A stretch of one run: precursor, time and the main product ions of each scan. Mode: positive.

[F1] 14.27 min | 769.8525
769.8579 100
767.5071 13
765.9039 10
753.0033 10
729.2200 9
725.9669 10
714.7177 8
710.9450 8
610.0815 8
592.3829 8
562.8724 9
536.3448 8
510.8398 9
460.3262 10
437.8318 9
415.9413 8
378.8056 9
320.8778 10

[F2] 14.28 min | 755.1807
755.1835 100
753.2685 18
753.0327 18
752.9959 16
752.2672 11
751.2413 11
740.7448 10
740.3603 10
728.7096 10
715.4877 14
701.7996 10
525.3354 11
473.2990 12
460.8078 11
419.2641 15
409.2630 10
351.7245 11
186.1211 12

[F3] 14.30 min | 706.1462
706.1439 100
704.4543 8
703.9609 27
703.7316 20
703.4614 17
702.4644 17
687.8038 8
514.3456 8
439.3032 9
409.7625 12
408.7721 7
371.2402 18
268.8188 9
255.1627 8
226.9478 8
177.1141 10
175.1303 8
115.9582 7

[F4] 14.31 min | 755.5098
755.5118 100
753.7823 27
753.5399 18
753.4946 13
753.2522 30
740.1169 12
736.5964 12
736.4991 12
735.4929 15
714.4978 15
696.1803 12
651.0872 12
584.0707 12
551.6957 14
532.3701 13
445.2885 18
411.2666 12
366.2224 12

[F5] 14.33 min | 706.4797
706.4789 100
704.4587 5
704.0075 7
703.9598 7
703.7091 8
703.4588 14
697.5568 5
692.4465 8
687.1517 5
686.7886 8
682.8542 5
679.4468 7
565.0325 5
555.1275 5
432.2653 5
409.2724 7
342.2197 4
254.2701 5

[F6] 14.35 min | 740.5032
740.5016 100
738.9682 12
738.7537 10
738.4936 20
736.8018 10
725.4793 11
720.7962 10
702.1321 12
687.4594 10
539.2667 11
525.8416 12
447.7909 10
436.8705 10
359.2104 11
336.9289 11
323.2137 11
216.9213 13
157.1068 11

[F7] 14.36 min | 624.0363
624.0330 3
622.0288 100
558.0158 5
541.0116 2
540.0047 13
477.9886 4
475.9958 3
455.9904 3
415.9690 3
413.9753 2
393.9763 3

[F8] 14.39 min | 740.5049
740.5031 100
738.9902 10
738.7437 18
738.4798 12
737.7424 11
737.5177 10
737.2986 10
735.4894 10
724.5092 11
721.4886 12
700.4928 9
605.8859 9
563.3721 15
467.9756 10
395.2412 9
304.9835 9
244.1788 9
137.1071 12

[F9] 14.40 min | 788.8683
788.8626 100
787.0551 21
786.3045 29
786.0070 60
785.2057 34
782.0381 22
766.8187 23
756.7336 22
751.2305 23
744.8511 21
703.7097 27
598.3945 24
445.2716 33
435.2704 21
388.9163 22
216.9229 29
215.1513 22
158.9619 33

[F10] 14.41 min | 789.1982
789.2070 100
789.2007 92
786.3184 14
786.1879 18
778.7580 16
769.8474 19
765.7721 14
754.8024 13
740.8405 16
729.8332 14
698.7821 17
547.3522 18
500.0836 16
361.2184 13
264.9220 13
226.9508 13
157.1218 13
108.0854 19

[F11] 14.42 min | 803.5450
803.5419 100
801.0126 12
800.7771 12
784.1753 11
780.1749 12
762.5207 12
762.2275 14
750.5272 12
725.4739 11
687.4698 12
682.4543 11
649.9857 11
511.8282 13
449.7766 10
401.0032 12
302.9606 11
135.0039 10
132.0350 13

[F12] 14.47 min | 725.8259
725.8231 100
724.0071 23
720.5825 16
714.9466 15
707.4623 15
706.4916 29
706.1574 31
681.9235 20
670.4810 15
611.4178 17
554.9964 14
473.4766 17
380.2494 16
378.9025 15
244.1570 17
216.9252 18
184.8948 14
144.0823 14

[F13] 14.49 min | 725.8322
725.8287 100
707.2202 15
707.1514 12
706.8149 10
706.4734 22
706.1528 10
692.6984 8
671.2032 10
593.8710 9
576.3890 9
554.8700 9
532.6736 9
496.8225 9
446.7683 9
422.2365 9
416.9205 9
352.8006 9
137.0350 9

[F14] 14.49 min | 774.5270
774.5292 100
771.8537 10
770.5549 10
758.5259 9
741.2495 10
740.2365 9
737.4991 17
735.5062 11
725.8336 10
725.4904 10
721.1489 9
714.7078 10
710.9935 10
670.7341 10
366.2417 10
267.1685 9
224.1413 10
172.1044 10

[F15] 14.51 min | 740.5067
740.5034 100
739.0006 19
738.7624 10
738.4987 11
737.5014 9
735.8950 7
725.0190 8
721.1658 13
720.1560 6
706.1252 6
698.1516 6
634.3270 6
467.2993 8
460.8096 6
380.2368 6
285.8139 6
273.1778 7
175.1333 9

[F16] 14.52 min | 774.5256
774.5239 100
772.9876 17
772.0087 14
763.1645 14
755.1782 13
754.9944 13
754.8359 14
741.8946 14
740.2151 14
735.0209 13
725.8298 15
721.1444 15
487.3529 15
438.2905 12
429.2669 12
424.2687 13
400.2706 14
357.7298 16

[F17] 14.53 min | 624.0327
624.0327 3
622.0292 100
558.0192 4
541.0078 4
540.0082 17
477.9909 7
475.9907 3
455.9897 3
415.9712 3
413.9749 3
393.9746 3
331.9509 2

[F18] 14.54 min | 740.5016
740.5025 100
738.7600 22
736.3159 5
735.2308 6
725.5440 5
687.1221 5
657.1090 5
545.3615 5
518.3391 6
503.3336 6
496.3302 8
481.3041 6
451.9405 5
389.2502 10
373.2432 5
352.8081 9
286.9960 5
208.1420 5

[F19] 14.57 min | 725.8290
725.8259 100
724.2673 3
710.9772 3
707.9609 4
693.7303 4
667.8042 4
656.4457 3
614.7459 3
525.3596 4
438.2860 10
437.2575 4
409.2682 4
407.8954 4
403.2262 4
389.2532 5
380.7800 4
216.9202 5
115.0726 6

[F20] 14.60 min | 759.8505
759.8484 100
757.2318 10
743.5208 10
741.1678 10
740.1489 13
719.2208 12
718.2551 10
717.6525 10
706.4741 29
706.1436 10
641.7261 10
547.3334 10
466.3194 10
431.2832 11
390.9166 11
290.9609 9
166.0950 9
115.0747 9

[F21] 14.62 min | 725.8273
725.8276 100
724.3058 3
724.2318 4
724.0144 4
722.2131 3
720.0753 3
615.6246 3
612.8969 3
563.3686 3
525.3503 3
496.3132 3
475.3277 3
468.3116 3
446.3012 3
427.2690 3
388.2589 3
272.1720 3
228.8075 3

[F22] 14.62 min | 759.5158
759.5207 100
757.2595 14
755.7268 16
748.6964 14
744.2648 14
740.5015 20
740.1441 16
739.9708 15
738.7478 17
728.6777 15
718.4659 17
706.4605 15
706.1489 14
696.7371 14
671.5175 19
488.6627 14
431.2811 28
175.1279 15

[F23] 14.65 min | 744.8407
744.8438 100
742.8778 14
741.5042 18
741.1888 38
741.1409 12
726.8149 12
726.1521 20
725.8201 25
725.4995 28
719.8672 12
635.4349 15
629.1045 13
574.3860 12
545.3939 11
538.3428 12
438.2869 11
378.9105 11
371.7352 11

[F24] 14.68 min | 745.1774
745.1705 100
743.4919 8
726.5027 6
726.1602 15
725.8377 9
725.4934 11
711.4500 7
707.2096 7
706.9503 8
591.3711 7
584.3742 6
554.3591 6
493.9831 6
438.2968 6
398.2464 9
248.1697 7
215.8147 6
91.1219 7

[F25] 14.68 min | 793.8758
793.8737 100
791.8536 15
791.5326 17
791.2825 15
790.5477 15
786.6985 15
779.7808 19
779.2640 15
775.3023 15
754.0103 18
732.7776 15
725.4905 15
525.3497 15
479.7685 19
450.9426 15
442.9317 19
335.2130 19
226.9479 18

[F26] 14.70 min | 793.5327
793.5414 100
791.5124 20
791.3238 14
790.5445 15
789.5301 22
782.2061 18
778.7589 14
776.0121 16
750.9943 14
740.8270 14
740.1664 14
496.3304 14
468.2948 16
454.2792 15
371.7278 17
356.7594 14
351.7250 13
345.7303 14

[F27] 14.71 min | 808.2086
808.2188 100
806.6232 17
806.5118 18
806.2897 18
804.2837 19
773.6078 23
766.0042 23
759.4908 20
707.2151 17
685.4370 18
674.6833 21
382.8453 17
364.1197 17
322.1880 19
313.7032 19
226.9570 18
200.9467 18
176.0802 20

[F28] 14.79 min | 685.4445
685.4393 100
681.7159 12
658.9977 14
648.9207 14
563.3591 10
556.8499 9
554.8604 11
515.0049 11
509.6667 10
494.0005 12
380.2326 9
330.1890 11
322.2056 11
304.9106 13
302.9295 9
268.8104 11
158.9600 15
151.0814 9

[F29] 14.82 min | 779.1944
779.1967 100
776.9990 14
776.5111 15
774.3719 14
765.3929 14
760.0724 15
759.8419 24
753.0108 14
739.0027 14
738.7485 13
733.4838 15
726.1824 22
722.7594 13
500.3200 18
431.9472 14
368.1831 14
345.1126 14
157.1219 13

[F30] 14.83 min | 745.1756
745.1749 100
740.0577 4
726.4877 4
724.0116 4
688.6552 4
621.4351 3
554.8688 3
525.3587 5
496.3158 4
467.3020 5
447.3026 3
438.7855 5
409.2656 5
407.9197 3
400.2744 4
371.2452 4
244.1634 3
231.1527 3

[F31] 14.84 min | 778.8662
778.8640 100
774.5709 13
773.9949 13
764.7264 11
764.5222 14
759.5164 11
750.5712 12
743.7493 11
740.0090 15
734.1412 13
733.4942 14
733.2625 13
725.4667 14
642.4528 15
608.7310 12
554.8511 13
306.8932 13
267.0644 11

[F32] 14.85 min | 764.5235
764.5254 100
761.5047 12
761.2411 11
760.0335 11
752.9120 13
749.0562 12
747.2975 12
745.1761 14
744.8348 25
725.5118 14
724.0188 10
721.9998 12
583.4123 10
576.6731 12
561.0612 11
473.3384 13
437.2993 10
226.9514 10

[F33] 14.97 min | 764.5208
764.5247 100
762.7629 3
762.2463 6
759.5782 3
750.2931 3
747.9940 3
747.4891 3
744.8364 5
721.9834 3
688.9738 3
525.3496 4
506.9926 3
482.3135 3
352.2326 3
342.2149 4
313.1991 4
273.1810 5
175.1333 3

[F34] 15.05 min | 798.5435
798.5475 100
796.0488 12
779.8789 10
779.5034 11
774.8373 10
758.9920 10
758.7508 16
758.2849 11
754.0156 12
698.9990 13
641.4095 10
512.6911 10
408.9215 11
399.0294 14
351.2251 11
226.9431 25
186.1257 11
174.9517 10

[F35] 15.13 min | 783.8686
783.8685 100
781.9326 13
779.8371 13
778.6537 19
778.4371 12
776.1622 12
767.7517 14
765.1919 17
764.5270 12
764.4301 13
740.4755 12
740.0640 15
725.2446 12
688.6821 13
666.7256 12
409.7713 21
395.2379 11
226.9523 11

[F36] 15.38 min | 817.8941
817.8890 100
815.8010 9
813.0917 12
798.5386 11
772.3080 11
764.5073 8
764.1968 9
699.6990 10
679.4844 11
621.4067 14
431.2653 12
409.7714 11
389.2154 10
373.7337 10
320.9463 9
247.8315 11
230.0076 9
107.9615 8

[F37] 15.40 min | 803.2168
803.2215 100
799.7372 11
790.3209 11
789.2750 12
784.1976 11
783.8892 21
739.4688 11
736.9652 14
724.4893 12
721.5193 12
703.1833 12
467.2966 12
445.2600 10
426.2707 12
402.7475 14
389.2940 11
235.1583 11
189.0479 13

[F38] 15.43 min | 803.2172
803.2164 100
801.5257 11
798.2695 12
784.2069 13
783.8879 14
783.7444 11
767.9897 10
767.7636 11
765.5428 13
676.9713 13
568.3932 11
496.8369 11
409.2683 13
351.7219 10
337.1624 12
322.2064 10
281.8446 10
186.1232 11

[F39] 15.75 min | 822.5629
822.5627 100
819.0903 13
815.7844 13
805.7879 19
805.2682 19
803.1913 13
787.7775 13
782.5634 14
779.5376 15
779.0375 14
767.7358 19
729.4908 14
722.4608 12
583.8846 12
525.3095 12
486.8441 14
438.7955 16
365.0968 12

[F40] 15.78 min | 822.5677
822.5657 100
818.2869 12
805.0645 15
802.8944 15
780.5209 13
751.0574 12
732.3206 16
641.4653 12
593.4401 12
508.8505 15
467.3051 13
445.2809 15
438.7744 14
409.2599 11
383.0170 16
347.0121 12
215.1575 13
159.9688 12

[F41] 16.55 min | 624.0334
624.0333 3
622.0284 100
558.0156 5
540.0065 12
477.9874 4
475.9955 2
455.9850 3
413.9747 2
393.9705 2

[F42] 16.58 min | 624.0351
624.0347 2
622.0289 100
558.0186 3
540.0042 13
477.9893 5
475.9929 3
455.9875 2
393.9700 2

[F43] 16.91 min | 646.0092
646.0005 13
644.0073 100
583.2329 9
582.8893 9
533.2097 8
527.3161 10
516.8436 10
468.2459 9
455.4535 10
453.6756 9
441.8170 8
437.5229 11
418.3022 9
416.3588 11
360.2552 11
315.8844 9
254.9270 10
230.9191 9

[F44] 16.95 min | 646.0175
644.0069 100
564.6718 10
524.9374 12
511.3833 10
504.7888 11
497.4379 9
474.2858 10
467.8626 13
460.7952 10
455.2241 10
438.4850 11
430.7388 9
425.7595 12
413.7476 13
396.3094 9
354.8099 10
295.9276 12
210.9445 9

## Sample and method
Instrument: maXis
Preparation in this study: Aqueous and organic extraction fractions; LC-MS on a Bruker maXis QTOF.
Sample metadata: run type: pooled QC
Project: Mouse dataset
